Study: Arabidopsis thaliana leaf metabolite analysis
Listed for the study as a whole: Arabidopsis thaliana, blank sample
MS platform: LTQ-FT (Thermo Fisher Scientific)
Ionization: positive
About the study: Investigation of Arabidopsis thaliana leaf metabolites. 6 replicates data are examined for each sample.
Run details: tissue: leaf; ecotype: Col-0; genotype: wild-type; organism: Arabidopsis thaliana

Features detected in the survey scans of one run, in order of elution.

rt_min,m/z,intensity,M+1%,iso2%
55.12,354.319,7.5e3,-,-
55.20,383.966,8.5e3,-,-
55.21,421.921,1.2e4,-,-
55.23,953.442,7.0e3,-,-
55.27,421.926,1.2e4,-,-
55.27,810.431,7.3e3,-,-
55.27,265.954,9.6e2,-,-
55.29,810.918,1.4e4,-,-
55.30,421.922,1.7e4,-,-
55.30,405.948,1.2e4,-,-
55.30,609.282,1.2e4,28,-
55.30,829.395,1.2e4,58,-
55.30,309.998,7.8e3,-,-
55.30,605.250,4.0e3,-,-
55.30,235.181,3.8e3,-,-
55.30,625.277,3.1e3,-,-
55.30,389.975,3.0e3,-,-
55.30,267.951,2.9e3,-,-
55.30,403.985,2.8e3,-,-
55.30,381.082,2.8e3,-,-
55.30,367.992,2.8e3,-,-
55.30,311.996,2.7e3,-,-
55.30,339.977,2.6e3,-,-
55.32,787.478,1.5e3,-,-
55.32,346.010,1.2e3,-,-
55.32,302.020,9.1e2,-,-
55.48,1103.706,1.2e3,-,-
55.53,1139.749,8.1e3,-,-
55.57,829.392,3.7e4,71,-
55.57,848.370,2.3e4,88,-
55.57,810.887,1.1e4,-,-
55.59,821.406,9.9e3,-,-
55.60,953.435,2.0e4,-,-
55.62,235.181,1.1e4,-,-
55.62,808.406,9.2e3,-,-
55.65,1101.644,9.5e3,-,-
55.65,609.247,4.5e3,-,-
55.67,608.268,1.1e4,-,-
55.68,265.954,2.6e4,-,-
55.68,267.951,2.4e4,-,-
55.68,609.264,2.4e4,-,-
55.70,269.948,1.1e4,-,-
55.71,267.952,1.6e4,-,-
55.71,265.956,1.5e4,-,-
55.71,553.605,1.2e4,-,-
55.74,1103.703,3.7e4,22,-
55.77,1001.889,8.4e3,-,-
55.78,222.948,5.7e3,-,-
55.80,309.004,1.3e4,-,-
55.83,265.951,7.8e3,-,-
55.94,607.250,5.2e3,-,-
55.97,267.951,1.6e4,-,-
55.98,810.466,3.9e3,-,-
56.00,830.896,5.5e3,-,-
56.02,222.948,5.9e3,-,-
56.02,609.311,5.8e3,-,-
56.02,609.331,4.0e3,-,-
56.03,267.951,2.0e4,-,-
56.03,1255.511,9.7e3,86,-
56.03,269.948,6.6e3,-,-
56.05,553.262,3.7e4,-,-
56.05,647.237,2.2e4,39,-
56.10,811.389,7.4e3,-,-
56.25,553.596,3.4e4,-,-
56.25,810.889,2.2e4,-,-
56.25,610.268,1.2e4,-,-
56.25,819.416,8.5e3,-,-
56.25,609.311,5.6e3,-,-
56.25,810.360,4.9e3,-,-
56.30,224.945,4.3e3,-,-
56.35,311.995,2.5e4,-,-
56.35,267.951,2.4e4,-,-
56.35,265.954,2.1e4,-,-
56.42,608.268,1.6e4,-,-
56.44,1256.513,9.3e3,-,-
56.44,307.996,5.7e3,-,-
56.46,626.345,9.2e3,-,-
56.46,265.955,7.2e3,-,-
56.49,808.406,1.6e4,-,-
56.53,1101.644,8.7e3,-,-
56.55,1125.687,1.1e4,-,-
56.56,1255.509,7.7e3,-,-
56.58,810.464,1.4e4,-,-
56.59,810.965,3.6e3,-,-
56.70,222.948,5.1e3,-,-
56.73,553.931,1.4e4,-,-
56.73,625.276,1.2e4,-,-
56.73,1102.648,7.7e3,-,-
56.73,269.948,7.3e3,-,-
56.73,609.313,5.7e3,-,-
56.75,953.425,1.2e4,-,-
56.75,612.295,5.0e3,-,-
56.75,810.362,4.3e3,-,-
56.78,830.396,1.1e4,-,-
56.80,311.997,2.5e4,-,-
56.83,309.004,1.2e4,-,-
56.83,1142.660,4.5e3,-,-
56.89,265.954,2.2e4,-,-
